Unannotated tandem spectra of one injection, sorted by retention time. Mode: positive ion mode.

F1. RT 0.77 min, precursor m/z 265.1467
very strong (>50%): [263.1313,259.3207,249.1479,218.0938,207.0568,205.1697,202.8774,155.8948,132.0496,117.0451]

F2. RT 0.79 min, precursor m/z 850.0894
very strong (>50%): [808.0032]
strong (15-50%): [808.9896]
medium (4-15%): [799.2029,665.0672,505.0449,502.1621,502.0016,501.1672,325.0956,156.0065]

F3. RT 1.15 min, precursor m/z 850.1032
very strong (>50%): [807.9974]
strong (15-50%): [808.9989,675.9780,541.9947,467.2181,409.9601,403.0560,245.9362,164.9410,160.0512]

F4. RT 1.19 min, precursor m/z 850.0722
very strong (>50%): [807.9999]
strong (15-50%): [810.0107,809.1450,808.9950,675.9658,403.0518,359.9664,356.0833,164.9231,96.0803]

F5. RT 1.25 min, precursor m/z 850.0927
very strong (>50%): [807.9941]
strong (15-50%): [675.9674,663.9138,655.9907,471.9711,344.9582,285.0580,225.0138]
medium (4-15%): [342.9490,187.9385]

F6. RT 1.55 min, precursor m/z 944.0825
very strong (>50%): [859.8348,723.0123,713.4832,671.0292,626.9959,613.9684,533.0959,501.1599,488.5393,370.1333]

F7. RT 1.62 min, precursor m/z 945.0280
very strong (>50%): [875.0751,727.1413,721.0731,703.0684,576.4943,502.1712,502.0642,413.1310,253.0663,204.8878]

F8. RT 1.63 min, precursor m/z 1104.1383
very strong (>50%): [183.0981]
strong (15-50%): [184.1018]
medium (4-15%): [943.9948,872.5296,831.1157,811.8286,756.4629,255.0918,240.1020,181.0819]

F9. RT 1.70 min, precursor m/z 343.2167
very strong (>50%): [183.0980]
medium (4-15%): [236.1985,185.1032,185.0058,184.1089,182.0891,142.0633,109.0622,105.0376,52.9822]

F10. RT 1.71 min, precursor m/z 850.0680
very strong (>50%): [808.0002]
strong (15-50%): [811.0079,808.9914,675.9705,653.0652,646.4856,574.0952,459.5343,429.1021,203.0701]

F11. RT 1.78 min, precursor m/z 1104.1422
very strong (>50%): [183.0987]
strong (15-50%): [551.5178,295.1239,183.0501]
medium (4-15%): [715.1050,638.9991,573.9191,327.1275,251.0963,118.8441]

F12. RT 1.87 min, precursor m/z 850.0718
very strong (>50%): [807.9981]
strong (15-50%): [808.9901]
medium (4-15%): [808.0865,630.0221,516.9843,397.0419,307.1981,269.0002,251.0995,235.9906]

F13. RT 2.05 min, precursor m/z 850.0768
very strong (>50%): [807.9988]
strong (15-50%): [808.9931]
medium (4-15%): [704.0175,501.1888,367.2162,343.0668,281.9207,281.0965,262.2590,143.1104]

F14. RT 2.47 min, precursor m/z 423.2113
very strong (>50%): [225.1085,223.0926]
strong (15-50%): [226.1069,224.0931]
medium (4-15%): [336.1883,307.1425,206.0393,139.0386,123.0464,83.0287]

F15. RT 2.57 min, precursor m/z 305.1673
very strong (>50%): [137.0597,122.0363]
strong (15-50%): [213.0985,172.0755,153.0715,153.0616,152.0590,123.0420,95.0499,91.0612]

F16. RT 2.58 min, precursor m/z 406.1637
very strong (>50%): [151.0381]
strong (15-50%): [347.1747,304.0885,303.0870,261.1107,209.0762,181.0447,147.0423,139.0419,123.0447]

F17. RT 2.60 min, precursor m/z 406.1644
very strong (>50%): [151.0388]
strong (15-50%): [303.0871,223.0968,185.0924,147.0438,135.0946,124.0453,123.0434,78.0747,45.0578]

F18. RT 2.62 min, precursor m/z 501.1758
very strong (>50%): [369.1121,339.1190,317.0810,297.1282,283.1484,183.0609,181.0627,181.0137,169.0437,137.0570]

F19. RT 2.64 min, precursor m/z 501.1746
very strong (>50%): [403.0882,301.1672,281.1316,275.0655,267.1702,267.1173,239.0557,203.0522,165.0492,72.9840]

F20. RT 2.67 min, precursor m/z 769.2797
very strong (>50%): [291.0852,139.0395]
strong (15-50%): [292.0889,207.0644,185.0821,165.0537,147.0437,123.0445]
medium (4-15%): [501.1579,179.0702]

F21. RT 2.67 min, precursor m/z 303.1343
very strong (>50%): [137.0594,122.0365]
strong (15-50%): [181.0679,153.0699,152.0618,94.0403]
medium (4-15%): [198.0683,138.0632,123.0414,95.0467]

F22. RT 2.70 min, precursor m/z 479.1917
very strong (>50%): [263.0881,251.1253,209.0809,197.0818,194.0571,185.0811]
strong (15-50%): [182.0565,154.0612,153.0540,125.0591]

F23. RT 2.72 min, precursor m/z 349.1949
very strong (>50%): [185.0811,154.0616,153.0553,139.0385,125.0594]
strong (15-50%): [170.0583,110.0372]
medium (4-15%): [186.0837,155.0652,126.0626]

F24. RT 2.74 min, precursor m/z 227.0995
very strong (>50%): [167.0669,163.0391]
strong (15-50%): [178.0603,168.0377,152.0511,139.0761,123.1182,122.0324,121.0271,108.0201]

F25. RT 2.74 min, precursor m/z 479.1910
very strong (>50%): [209.0813,197.0795,194.0565,185.0802,182.0571]
strong (15-50%): [263.0916,227.0930,178.0619,167.0698,153.0540]

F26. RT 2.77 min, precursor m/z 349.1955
very strong (>50%): [185.0811,154.0612,153.0537,125.0580]
strong (15-50%): [186.0862,170.0552,139.0382,110.0370]
medium (4-15%): [155.0672,95.0104]

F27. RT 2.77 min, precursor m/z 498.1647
very strong (>50%): [283.1487,251.1262,241.1438,185.0807]
strong (15-50%): [317.0800,309.1321,281.1346,281.1020,267.1592,227.0873]

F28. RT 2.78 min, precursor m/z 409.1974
very strong (>50%): [209.0785]
strong (15-50%): [268.0750,260.1028,241.1370,239.1171,203.0503,124.0364,106.0247,79.9253,70.0794]

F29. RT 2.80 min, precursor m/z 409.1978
very strong (>50%): [407.1777,278.1642,231.0860,205.0814,204.0717,199.0661,186.0813,178.0500,136.0602,124.0399]

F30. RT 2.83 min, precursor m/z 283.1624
very strong (>50%): [265.1403]
strong (15-50%): [281.1372,266.1559]
medium (4-15%): [238.1125,223.0673,189.0060,188.0704,185.1276,139.0363,135.0324]

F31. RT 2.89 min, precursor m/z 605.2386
very strong (>50%): [337.1770,335.1541,324.1596,321.1234,291.1267,265.1457,247.1327,181.0480,169.1275,155.0339]

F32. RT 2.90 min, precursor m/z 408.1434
very strong (>50%): [124.0382]
strong (15-50%): [350.1911,278.1638,223.0985,209.0732,207.1022,193.0802,153.0672,136.0618,106.0283]

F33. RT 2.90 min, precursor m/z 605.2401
very strong (>50%): [367.1804,283.1551,283.1153,265.1431]
strong (15-50%): [603.3080,424.1039,259.8237,224.0841,165.0712,123.0437]

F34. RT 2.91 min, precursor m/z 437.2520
very strong (>50%): [251.1212]
strong (15-50%): [299.0930,265.1418,254.1113,253.1351,249.1230,209.0790,205.0898,151.0390,139.0401]

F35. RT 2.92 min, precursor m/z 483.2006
very strong (>50%): [481.2620]
strong (15-50%): [297.1642,284.1571,283.1483,281.1351,267.1593,265.1407,255.1203,239.1213,137.0579]

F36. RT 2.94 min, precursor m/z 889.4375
very strong (>50%): [265.1432]
strong (15-50%): [266.1472,247.1333,199.1115]
medium (4-15%): [447.1798,229.1215,217.1233,211.1118,193.0860,175.0757]

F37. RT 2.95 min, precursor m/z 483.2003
very strong (>50%): [481.2609,283.1482]
strong (15-50%): [297.1297,281.1361,267.1563,251.1251,225.1079,137.0589,125.0583,91.0563]

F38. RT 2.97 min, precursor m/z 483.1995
very strong (>50%): [481.2574]
strong (15-50%): [335.0992,283.1489,281.1326,279.1145,265.1395,239.1213,239.0831,161.0564,137.0570]

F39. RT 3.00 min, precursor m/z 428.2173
very strong (>50%): [184.0745,124.9977]
strong (15-50%): [425.2170,305.1454,225.1088,181.0859,172.0313,128.0591,110.0551,98.9849]

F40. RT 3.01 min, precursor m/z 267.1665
very strong (>50%): [189.0906,141.0695,115.0553]
strong (15-50%): [249.1080,172.0477,170.0711,169.0650,158.0693,128.0613,105.0715]

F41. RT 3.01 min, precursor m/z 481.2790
very strong (>50%): [297.1147,285.1121,267.1545,266.0901,265.0837,137.0605]
strong (15-50%): [235.0927,205.0871,190.0643,110.0572]

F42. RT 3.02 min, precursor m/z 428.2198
very strong (>50%): [184.0727]
strong (15-50%): [124.9990,104.1067]
medium (4-15%): [425.2124,258.1066,245.1368,227.1289,141.0702,118.0778,98.9855]

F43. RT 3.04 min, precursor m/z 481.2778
very strong (>50%): [267.1547,137.0585]
strong (15-50%): [309.1039,297.1079,271.1194,265.1480,265.0838,222.0633,122.0355,107.0508]

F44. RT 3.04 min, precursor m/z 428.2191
very strong (>50%): [184.0716]
strong (15-50%): [428.2137,268.1615,267.1583,221.1201,185.0778,173.0944,124.9979,123.0428,98.9868]

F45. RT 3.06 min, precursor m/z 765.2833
very strong (>50%): [604.1981,603.1996,602.1946,519.1436,499.1887,297.0776,287.0798,249.1127,205.0476,123.0424]

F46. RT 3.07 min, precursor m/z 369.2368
very strong (>50%): [367.2122,367.1692,349.1579,179.0863,91.0563]
strong (15-50%): [351.2143,280.1592,223.0969,162.1081,155.1159]

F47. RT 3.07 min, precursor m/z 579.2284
very strong (>50%): [167.0699]
strong (15-50%): [417.1526,387.1386,287.0507,182.0520,181.0503,173.0598,168.0727,145.0632]
medium (4-15%): [267.1560]

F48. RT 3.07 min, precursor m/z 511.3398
very strong (>50%): [267.1546]
strong (15-50%): [268.1562,265.1444]
medium (4-15%): [281.1407,271.1120,266.1471,249.1453,241.1539,181.0470,167.0699]

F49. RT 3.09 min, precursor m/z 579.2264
very strong (>50%): [167.0700]
strong (15-50%): [417.1535,249.1093,247.0241,181.0502,173.0618,145.0648]
medium (4-15%): [387.1417,233.0779,211.0027]

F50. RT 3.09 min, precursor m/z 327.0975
very strong (>50%): [175.0382,147.0433]
strong (15-50%): [325.2072,233.1035,195.0350,189.0615,181.0501,177.0527,176.0432,119.0500]

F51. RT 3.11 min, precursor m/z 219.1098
very strong (>50%): [175.0695,174.0670,158.0738,157.0649,145.0648,129.0694,128.0621,116.0613,115.0534]
strong (15-50%): [141.0693]

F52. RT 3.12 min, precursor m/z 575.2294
very strong (>50%): [167.0724]
strong (15-50%): [417.1629,385.1061,320.1005,307.1493,229.0126,205.0842,181.0486,173.0612,117.0706]

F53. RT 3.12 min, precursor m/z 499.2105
very strong (>50%): [323.1456,267.1507,181.0471]
strong (15-50%): [497.2343,497.2026,295.1552,277.0834,153.0518,151.0417,144.0564]

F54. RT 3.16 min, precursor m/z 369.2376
very strong (>50%): [367.2089]
strong (15-50%): [367.1682,351.2152,351.1767,349.2421,310.1715,228.0818,190.0491,182.1203,94.0310]

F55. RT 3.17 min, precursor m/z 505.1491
very strong (>50%): [177.1642]
strong (15-50%): [281.1326,277.1051,267.1549,265.1407,265.1019,252.1237,221.0860,181.0514,121.1014]

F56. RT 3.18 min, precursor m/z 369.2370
very strong (>50%): [367.2070,367.1751,236.1388,218.1291]
strong (15-50%): [351.2069,351.1780,219.1330,181.0779,161.0970,148.0531]

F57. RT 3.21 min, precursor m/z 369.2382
very strong (>50%): [367.2071,236.1395,218.1272,148.0491]
strong (15-50%): [349.1656,219.1310,175.0731,137.0967,136.0506,135.0970]

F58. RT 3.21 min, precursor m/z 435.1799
very strong (>50%): [181.0503,167.0684]
strong (15-50%): [433.1985,265.1092,233.0824,221.0719,182.0573,161.0595,123.0438,107.0471]

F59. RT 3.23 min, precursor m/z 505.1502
very strong (>50%): [267.1567]
strong (15-50%): [265.1383,265.1012,209.1537,191.1405,181.0472,165.1275,137.0943,133.1012,107.0862]

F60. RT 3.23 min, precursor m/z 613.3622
very strong (>50%): [369.2221,367.1675,267.1586,181.0494]
strong (15-50%): [370.2283,367.2073,353.1970,351.1793,309.1576,182.0529]

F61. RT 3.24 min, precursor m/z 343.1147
very strong (>50%): [181.0493]
strong (15-50%): [153.0560]
medium (4-15%): [182.0522,155.0678,140.0476,138.0312,125.0232,123.0058,110.0366,97.0626]

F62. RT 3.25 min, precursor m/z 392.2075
very strong (>50%): [260.1503]
strong (15-50%): [177.0905,172.0614,160.0619]
medium (4-15%): [261.1517,189.0624,186.0808,167.0696,137.0573,123.0449]

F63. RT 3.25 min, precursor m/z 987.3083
very strong (>50%): [505.1303]
strong (15-50%): [506.1357,181.0482]
medium (4-15%): [534.1597,533.1641,507.1379,489.1412,487.2077,182.0516,162.0291]

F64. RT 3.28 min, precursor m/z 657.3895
very strong (>50%): [181.0502]
strong (15-50%): [369.1948,335.1641,272.1107,267.1544,219.0998,193.1787,175.1568,151.0384,137.0614]

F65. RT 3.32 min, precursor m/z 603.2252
very strong (>50%): [442.1543,441.1481,440.1414,307.1532,181.0520]
strong (15-50%): [305.1380,185.0418,182.0693,167.0685,137.0585]

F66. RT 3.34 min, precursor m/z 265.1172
very strong (>50%): [190.0620,147.0440,115.0546]
strong (15-50%): [217.0862,173.0587,171.1036,156.0571,145.0640,128.0628,117.0697]

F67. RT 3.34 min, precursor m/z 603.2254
very strong (>50%): [181.0491]
strong (15-50%): [441.1500,361.1497,340.1765,339.1760,339.1387,321.1696,307.1497,291.1172,182.0505]

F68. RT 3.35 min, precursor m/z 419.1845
very strong (>50%): [217.0864,205.0868,190.0617,173.0595,167.0699,145.0650]
strong (15-50%): [315.0858,156.0575,117.0692,115.0542]

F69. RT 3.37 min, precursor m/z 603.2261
very strong (>50%): [181.0502]
strong (15-50%): [441.1553,440.1454,341.1592,339.1783,323.1635,307.1498,285.1288,185.0399,137.0596]

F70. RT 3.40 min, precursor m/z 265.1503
very strong (>50%): [190.0619,173.0615,115.0542]
strong (15-50%): [217.0856,189.0789,145.0650,128.0603,127.0511,117.0688,102.0463]

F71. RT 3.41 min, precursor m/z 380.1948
very strong (>50%): [248.1382]
strong (15-50%): [150.0654,149.0586]
medium (4-15%): [365.2048,319.1508,249.1435,183.0580,155.0844,151.0745,149.0321]

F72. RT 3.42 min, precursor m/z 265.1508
very strong (>50%): [190.0623,115.0542]
strong (15-50%): [217.0870,209.1166,173.0595,147.0447,145.0649,128.0628,117.0703,102.0439]

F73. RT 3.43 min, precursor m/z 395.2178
very strong (>50%): [393.1854,379.2174,351.1918,321.1661,316.1396,245.1446,227.1427,167.0719,134.0520,107.0908]

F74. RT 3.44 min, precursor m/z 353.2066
very strong (>50%): [351.1785]
strong (15-50%): [351.1431,335.1859,333.2029,333.1772,282.1544,262.1846,236.1369,194.1141,152.9122]

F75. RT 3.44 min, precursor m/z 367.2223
very strong (>50%): [365.1931,349.1978]
strong (15-50%): [365.2274,347.1802,307.1455,303.1510,209.1203,204.0659,199.0743,124.0219]

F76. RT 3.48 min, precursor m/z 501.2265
very strong (>50%): [499.2874,499.2436,317.1365,311.1410,267.1527,263.1260,149.0734,142.0727,109.0996,109.0643]

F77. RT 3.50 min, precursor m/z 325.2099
very strong (>50%): [323.1846,301.1946,264.1928,202.0822,163.0692]
strong (15-50%): [298.9521,231.1494,178.1091,143.0867,121.1006]

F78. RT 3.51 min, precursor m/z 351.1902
very strong (>50%): [349.1924,349.1609,333.1711]
strong (15-50%): [260.0866,253.1137,233.0793,217.0905,209.0772,187.1174,136.0765]

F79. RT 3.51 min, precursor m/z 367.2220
very strong (>50%): [365.1938,349.1996,119.0870]
strong (15-50%): [323.9127,293.1389,291.0453,160.0738,156.0981,145.0623,91.0534]

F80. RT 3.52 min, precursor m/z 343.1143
very strong (>50%): [181.0488]
strong (15-50%): [184.1008,183.0554,162.0651,153.0543,140.0456,137.0205,125.0244,110.0385,105.0311]

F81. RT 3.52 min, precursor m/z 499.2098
very strong (>50%): [497.2688,497.2230,319.1218,279.1407,183.1065,181.0472,151.0760,151.0410,139.0433,131.0838]

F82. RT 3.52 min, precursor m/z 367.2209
very strong (>50%): [365.1868,349.1958]
strong (15-50%): [331.1835,279.1530,249.1414,248.1428,181.0529,175.0774,173.0997,144.0947]

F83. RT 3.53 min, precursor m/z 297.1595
very strong (>50%): [107.0495]
strong (15-50%): [210.0828,191.0866,182.1042,165.0700,157.1013,142.0781,131.0506,119.0844,105.0728]

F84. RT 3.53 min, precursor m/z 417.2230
very strong (>50%): [173.0594,167.0713]
strong (15-50%): [415.1865,271.1512,269.1292,190.0619,181.0492,147.0472,123.0447,105.0685]

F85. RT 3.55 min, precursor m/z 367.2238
very strong (>50%): [349.1967]
strong (15-50%): [365.1903,350.1992,251.1308,185.1104,138.0601,137.0619,95.0849]
medium (4-15%): [249.1453,183.1510]

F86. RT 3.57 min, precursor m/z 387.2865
very strong (>50%): [205.1311]
strong (15-50%): [206.1332,178.1205]
weak (<4%): [212.0937,207.1361,207.0974,203.0707,181.0493,179.1248,137.0600]

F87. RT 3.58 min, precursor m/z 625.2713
very strong (>50%): [181.0495]
medium (4-15%): [265.1429,205.1324,199.1091,199.0590,182.0529,175.0764,159.1184,155.0710,140.0448]

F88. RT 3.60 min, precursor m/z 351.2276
very strong (>50%): [349.1643,333.2000,151.0637]
strong (15-50%): [293.1718,288.1889,265.0488,262.2783,260.1025,233.1217,185.1313]

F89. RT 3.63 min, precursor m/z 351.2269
very strong (>50%): [349.1964,333.2023,251.1294]
strong (15-50%): [349.1613,334.2094,259.2022,235.0910,199.1501,179.9023,144.0469]

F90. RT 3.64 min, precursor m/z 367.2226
very strong (>50%): [365.1918,349.1946,251.1261,121.0386]
strong (15-50%): [331.1699,293.1314,281.1166,265.1382,167.0649,109.0655]

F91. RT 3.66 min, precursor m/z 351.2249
very strong (>50%): [349.1999,235.0930]
strong (15-50%): [333.2110,293.1708,293.1353,277.1048,265.1558,147.0803,131.0870,53.0633]

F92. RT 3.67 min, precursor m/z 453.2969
very strong (>50%): [451.2642,451.2328]
strong (15-50%): [435.2634,433.2512,433.2161,122.1027]
medium (4-15%): [151.0402,147.0434,123.0451,105.0699]

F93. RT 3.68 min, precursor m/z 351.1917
very strong (>50%): [277.1011,235.0943]
strong (15-50%): [349.1624,334.2076,333.2039,293.1390,277.2689,243.1436,237.1070,221.1349]

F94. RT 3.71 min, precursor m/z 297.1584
very strong (>50%): [295.1509,211.0747,107.0486]
strong (15-50%): [295.1821,237.0900,225.0926,212.0756,153.0680,152.0614,115.0545]

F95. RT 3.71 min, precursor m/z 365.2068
very strong (>50%): [349.1951]
strong (15-50%): [363.2119,363.1807,350.1918,347.1922,305.1260,221.1153,184.0684,167.0707,141.0672]

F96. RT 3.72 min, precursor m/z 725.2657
very strong (>50%): [435.2394,351.1787,291.1307,265.1071,237.1396,181.0495,171.1143,167.0984,161.0576,125.0628]

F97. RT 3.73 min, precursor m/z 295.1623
very strong (>50%): [276.2137,276.1903,263.7653,208.0854,184.0766,129.0709,127.1530,119.0892,115.0565,107.0880]

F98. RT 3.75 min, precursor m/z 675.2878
very strong (>50%): [151.0392]
medium (4-15%): [295.0846,181.0492,169.0496,152.0425,137.0589]
weak (<4%): [335.1818,313.0924,153.0418,125.0607]

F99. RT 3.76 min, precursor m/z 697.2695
very strong (>50%): [181.0498]
strong (15-50%): [695.3530,695.2255,365.1974,337.2002,323.1465,237.1176,199.0612]
medium (4-15%): [233.0844,142.0278]

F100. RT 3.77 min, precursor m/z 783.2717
very strong (>50%): [453.2752,365.0844,221.1175,187.1135,181.0509,165.0928,159.1125,145.0996,125.0606,121.0642]

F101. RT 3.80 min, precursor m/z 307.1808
very strong (>50%): [131.0482,130.0758,107.0479]
strong (15-50%): [305.1342,265.1776,173.0984,148.0845,133.0634,108.0511,103.0566]

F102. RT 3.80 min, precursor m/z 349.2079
very strong (>50%): [347.1881,333.2061,333.1687,332.2278,176.1690,159.0866,147.0449,123.0847,121.0644,88.0529]

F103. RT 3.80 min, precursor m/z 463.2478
very strong (>50%): [107.0487]
strong (15-50%): [197.0607,185.0944,173.0950,173.0604,147.0798,145.0646,144.0569,133.0661,131.0498]

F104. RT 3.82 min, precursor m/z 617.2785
very strong (>50%): [615.3503,615.2427,351.2119,349.2009,337.1999,335.0962,107.0480]
strong (15-50%): [357.1912,181.0446,105.0683]

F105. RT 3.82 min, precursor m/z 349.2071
very strong (>50%): [347.1854,333.2052,305.1750,249.1431,242.0379,233.2159,193.1125,190.0326,172.0730,107.0550]

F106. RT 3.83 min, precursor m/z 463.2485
very strong (>50%): [461.2391,107.0486]
strong (15-50%): [461.2151,377.2065,307.1720,193.1291,187.1134,173.0572,145.0619,121.0634]

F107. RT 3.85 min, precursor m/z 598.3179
very strong (>50%): [184.0731]
strong (15-50%): [596.3418,596.3024,595.3421,167.0694]
medium (4-15%): [199.0800,185.0763,159.0748,147.0800,125.0013]

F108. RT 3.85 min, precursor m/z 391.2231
very strong (>50%): [389.2515]
strong (15-50%): [373.1947,333.1640,263.0818,251.1236,171.1180,162.8508,149.0753,107.0870,95.0844]

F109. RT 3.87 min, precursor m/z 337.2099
very strong (>50%): [335.1797,335.1446]
strong (15-50%): [319.1867,291.1470,277.1703,231.2279,185.0436,156.0785,150.0974,135.9652]

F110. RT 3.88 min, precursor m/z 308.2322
very strong (>50%): [290.2107,192.1374,136.0757,122.0594]
strong (15-50%): [262.2162,190.1231,179.1285,137.0831,135.0665,94.0652]

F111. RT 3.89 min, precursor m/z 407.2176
very strong (>50%): [293.1334,251.1246]
strong (15-50%): [405.2201,405.1850,389.2001,252.1313,233.1161,207.1012,163.0421,153.0254]

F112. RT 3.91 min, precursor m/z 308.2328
very strong (>50%): [290.2096,136.0750,122.0599]
strong (15-50%): [291.2131,262.2120,206.1528,192.1390,179.1292,135.0665,123.0682]

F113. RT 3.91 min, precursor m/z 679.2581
very strong (>50%): [365.1923,349.1998,335.1839]
strong (15-50%): [367.1996,351.2114,336.1843,185.0946,177.0903,163.0768,145.1061]

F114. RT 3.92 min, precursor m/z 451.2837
very strong (>50%): [449.2490]
strong (15-50%): [433.2534,433.2274,335.1806,335.1450,284.1355,251.1222,225.1144,171.1031,163.1123]

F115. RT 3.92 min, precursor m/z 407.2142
very strong (>50%): [405.2211,405.1930,390.1995,293.1278,257.0438,251.1253,249.1180,199.0688,135.0439,133.0891]

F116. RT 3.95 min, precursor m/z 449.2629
very strong (>50%): [447.2282,433.2564,335.1812,335.1450,251.1267,245.1413,227.1271,191.1046,145.1065,97.0614]

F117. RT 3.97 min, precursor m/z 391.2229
very strong (>50%): [389.1890,251.1283,249.1086,221.0817,205.1013,163.1131,157.1013,121.0656,118.0746,99.0462]

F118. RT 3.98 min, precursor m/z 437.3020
very strong (>50%): [435.2376]
medium (4-15%): [418.2197,395.2095,303.1523,295.1459,265.1395,247.1316,231.0677,209.0773,189.0552]

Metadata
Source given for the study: LapTop
MS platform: maXis
Study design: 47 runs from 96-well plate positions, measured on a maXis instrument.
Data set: LapTop v2
